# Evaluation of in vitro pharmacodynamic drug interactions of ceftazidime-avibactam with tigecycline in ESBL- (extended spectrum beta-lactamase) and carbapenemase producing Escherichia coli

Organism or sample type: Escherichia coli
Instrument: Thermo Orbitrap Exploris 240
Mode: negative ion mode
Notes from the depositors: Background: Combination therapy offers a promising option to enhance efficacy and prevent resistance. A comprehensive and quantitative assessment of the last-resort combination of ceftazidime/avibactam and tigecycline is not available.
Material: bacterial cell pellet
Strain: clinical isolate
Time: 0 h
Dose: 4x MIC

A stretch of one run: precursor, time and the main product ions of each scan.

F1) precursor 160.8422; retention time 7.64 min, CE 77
m/z (Th)	Height
40.0401	14
40.9964	12
79.8991	13
90.0183	11
129.0590	15
158.1655	12
160.8424	1000

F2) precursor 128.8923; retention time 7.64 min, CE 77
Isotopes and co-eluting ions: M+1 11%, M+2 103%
m/z (Th)	Height
49.9286	7
128.8924	1000

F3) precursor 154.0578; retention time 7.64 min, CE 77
m/z (Th)	Height
47.9995	1000
67.0051	39
154.0600	96

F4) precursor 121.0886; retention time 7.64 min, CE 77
m/z (Th)	Height
64.8179	37
78.0827	37
121.0887	1000

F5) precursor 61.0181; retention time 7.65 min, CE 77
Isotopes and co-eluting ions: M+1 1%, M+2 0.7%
m/z (Th)	Height
61.0181	1000

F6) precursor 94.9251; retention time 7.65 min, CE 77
m/z (Th)	Height
76.9703	144
85.8927	82
94.9252	1000

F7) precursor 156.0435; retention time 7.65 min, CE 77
m/z (Th)	Height
45.9935	26
61.9885	1000

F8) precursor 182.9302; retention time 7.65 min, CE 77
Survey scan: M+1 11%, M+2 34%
m/z (Th)	Height
45.9936	23
61.9885	1000
182.9305	196

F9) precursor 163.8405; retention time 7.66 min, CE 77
m/z (Th)	Height
40.9732	11
47.0337	9
163.8405	1000

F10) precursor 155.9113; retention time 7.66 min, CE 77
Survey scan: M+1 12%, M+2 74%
m/z (Th)	Height
45.9935	30
61.9885	1000
155.9113	355

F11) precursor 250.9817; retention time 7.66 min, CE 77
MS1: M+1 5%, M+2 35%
m/z (Th)	Height
54.2417	831
55.8169	793
57.0136	856
57.2531	847
70.1479	1000
79.6520	866
131.5014	943

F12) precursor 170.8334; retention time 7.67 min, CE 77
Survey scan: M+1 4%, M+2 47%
m/z (Th)	Height
41.0372	5
43.0494	5
85.8847	6
128.9017	8
170.8335	1000

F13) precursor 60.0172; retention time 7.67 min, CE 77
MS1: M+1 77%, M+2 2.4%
m/z (Th)	Height
60.0173	1000

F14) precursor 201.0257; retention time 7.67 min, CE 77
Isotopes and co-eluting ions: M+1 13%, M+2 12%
m/z (Th)	Height
53.9656	34
59.0139	1000
157.0364	47
178.0442	29
201.0254	49

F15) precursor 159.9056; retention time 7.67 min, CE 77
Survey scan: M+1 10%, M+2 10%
m/z (Th)	Height
61.9884	1000
63.9928	27
159.9059	334

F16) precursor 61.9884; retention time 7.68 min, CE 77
m/z (Th)	Height
45.9935	66
61.9885	1000

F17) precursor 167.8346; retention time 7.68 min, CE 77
m/z (Th)	Height
51.0741	44
54.9693	36
90.0728	34
101.0802	35
132.8681	186
167.8348	1000

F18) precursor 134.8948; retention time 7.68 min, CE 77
m/z (Th)	Height
92.0253	18
99.9259	146
134.8949	1000

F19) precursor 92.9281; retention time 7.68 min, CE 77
m/z (Th)	Height
51.0897	76
55.6920	65
92.9281	1000

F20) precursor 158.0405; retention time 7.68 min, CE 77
m/z (Th)	Height
45.9935	41
61.9885	1000

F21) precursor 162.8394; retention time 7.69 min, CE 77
m/z (Th)	Height
105.9547	7
162.8405	1000

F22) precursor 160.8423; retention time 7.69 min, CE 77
m/z (Th)	Height
51.8977	13
55.9429	12
61.9883	35
116.9285	16
160.8425	1000

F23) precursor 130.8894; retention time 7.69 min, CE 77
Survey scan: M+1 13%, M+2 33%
m/z (Th)	Height
48.0555	13
87.0452	38
130.8894	1000

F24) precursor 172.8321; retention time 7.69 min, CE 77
m/z (Th)	Height
76.9700	29
111.0813	13
154.9475	123
172.8309	1000

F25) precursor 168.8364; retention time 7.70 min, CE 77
m/z (Th)	Height
126.9042	16
168.8363	1000

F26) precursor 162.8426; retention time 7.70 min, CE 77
m/z (Th)	Height
73.9798	8
162.8405	1000

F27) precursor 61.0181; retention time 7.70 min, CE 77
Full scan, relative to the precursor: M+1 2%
m/z (Th)	Height
42.9104	6
61.0182	1000

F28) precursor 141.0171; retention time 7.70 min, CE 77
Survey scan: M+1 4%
m/z (Th)	Height
59.0139	1000

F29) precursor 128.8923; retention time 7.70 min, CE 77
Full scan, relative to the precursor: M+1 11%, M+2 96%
m/z (Th)	Height
79.0081	12
128.8924	1000

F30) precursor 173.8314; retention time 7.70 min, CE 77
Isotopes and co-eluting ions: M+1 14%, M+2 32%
m/z (Th)	Height
41.8796	203
50.0571	211
136.0371	188
173.8306	1000

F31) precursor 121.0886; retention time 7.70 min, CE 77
m/z (Th)	Height
51.2409	34
76.8234	35
87.0962	32
102.7642	41
121.0887	1000

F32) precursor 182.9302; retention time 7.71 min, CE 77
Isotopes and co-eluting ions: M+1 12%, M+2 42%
m/z (Th)	Height
45.9935	34
61.9885	1000
182.9303	299

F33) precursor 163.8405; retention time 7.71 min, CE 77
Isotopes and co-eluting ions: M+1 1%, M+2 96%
m/z (Th)	Height
69.6764	12
77.2114	15
83.8298	15
109.3130	14
129.3873	15
163.8405	1000

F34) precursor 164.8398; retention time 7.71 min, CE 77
m/z (Th)	Height
115.5943	11
129.1510	11
164.8385	1000

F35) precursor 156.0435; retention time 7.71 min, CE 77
m/z (Th)	Height
45.9935	36
61.9885	1000

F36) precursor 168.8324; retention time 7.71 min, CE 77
m/z (Th)	Height
41.0703	16
57.9913	14
126.9043	24
168.8364	1000

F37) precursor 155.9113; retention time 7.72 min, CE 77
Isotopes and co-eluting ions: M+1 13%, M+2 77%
m/z (Th)	Height
45.9935	32
61.9885	1000
155.9114	508

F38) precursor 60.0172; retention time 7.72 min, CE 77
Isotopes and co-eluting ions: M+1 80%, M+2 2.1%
m/z (Th)	Height
60.0173	1000

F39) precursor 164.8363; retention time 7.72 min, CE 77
m/z (Th)	Height
68.9744	12
104.9007	13
129.8705	15
164.8387	1000

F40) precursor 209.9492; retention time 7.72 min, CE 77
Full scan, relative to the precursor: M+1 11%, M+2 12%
m/z (Th)	Height
61.9885	1000
63.9929	43
100.7298	31
114.1800	34
130.1286	34
139.4701	34
146.5345	36

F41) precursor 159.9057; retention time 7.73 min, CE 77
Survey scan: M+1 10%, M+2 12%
m/z (Th)	Height
61.9884	1000
63.9928	23
97.9157	22
105.0503	25
159.9056	500

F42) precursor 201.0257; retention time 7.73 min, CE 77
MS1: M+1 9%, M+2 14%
m/z (Th)	Height
59.0140	1000
88.0314	23
157.0365	66
201.0265	80

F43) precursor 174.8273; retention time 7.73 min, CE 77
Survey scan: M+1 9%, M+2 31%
m/z (Th)	Height
50.9179	30
68.0300	29
145.1488	38
156.9458	38
174.8285	1000

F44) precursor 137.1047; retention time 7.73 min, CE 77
m/z (Th)	Height
50.0388	40
93.0456	55
94.9574	51
94.9806	61
99.9262	210
137.1047	1000

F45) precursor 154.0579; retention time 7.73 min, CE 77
m/z (Th)	Height
40.6917	51
44.4249	50
47.9995	1000
67.2653	42
154.0599	55

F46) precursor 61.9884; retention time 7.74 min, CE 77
m/z (Th)	Height
45.9935	67
61.9885	1000

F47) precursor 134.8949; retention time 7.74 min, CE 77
m/z (Th)	Height
53.0339	10
92.0256	16
99.9260	138
134.8949	1000

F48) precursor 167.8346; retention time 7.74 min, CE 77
m/z (Th)	Height
44.9801	53
74.0787	48
132.8684	230
167.8348	1000

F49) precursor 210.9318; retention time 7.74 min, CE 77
m/z (Th)	Height
54.0842	50
61.9885	1000
66.0801	51
80.0412	58

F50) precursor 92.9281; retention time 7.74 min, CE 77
m/z (Th)	Height
60.8705	51
92.9282	1000

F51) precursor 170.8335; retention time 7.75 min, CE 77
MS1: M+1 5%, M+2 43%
m/z (Th)	Height
170.8336	1000
171.1028	16

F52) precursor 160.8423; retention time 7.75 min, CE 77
m/z (Th)	Height
50.9524	11
61.9885	46
160.8425	1000

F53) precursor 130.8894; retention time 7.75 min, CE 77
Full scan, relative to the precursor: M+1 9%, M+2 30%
m/z (Th)	Height
87.0453	18
130.8895	1000

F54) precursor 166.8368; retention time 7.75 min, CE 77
m/z (Th)	Height
40.9594	30
130.1285	32
148.9740	81
166.8359	1000

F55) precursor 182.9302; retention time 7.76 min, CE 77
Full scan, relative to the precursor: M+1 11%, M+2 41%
m/z (Th)	Height
45.9935	30
61.9885	1000
182.9304	294

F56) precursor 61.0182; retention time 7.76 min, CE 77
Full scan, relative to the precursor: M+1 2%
m/z (Th)	Height
61.0182	1000

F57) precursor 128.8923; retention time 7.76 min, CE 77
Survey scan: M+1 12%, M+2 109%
m/z (Th)	Height
128.8924	1000
129.0394	22

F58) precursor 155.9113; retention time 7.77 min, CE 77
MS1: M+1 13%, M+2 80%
m/z (Th)	Height
45.9936	28
61.9885	1000
155.9114	477

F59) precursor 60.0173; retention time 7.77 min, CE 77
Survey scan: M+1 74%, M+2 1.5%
m/z (Th)	Height
59.0139	5
60.0173	1000

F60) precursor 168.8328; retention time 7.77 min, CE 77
m/z (Th)	Height
44.4831	23
47.4216	23
52.6031	24
56.3299	25
60.7045	23
76.7433	24
126.9041	60
161.2831	32
168.8363	1000
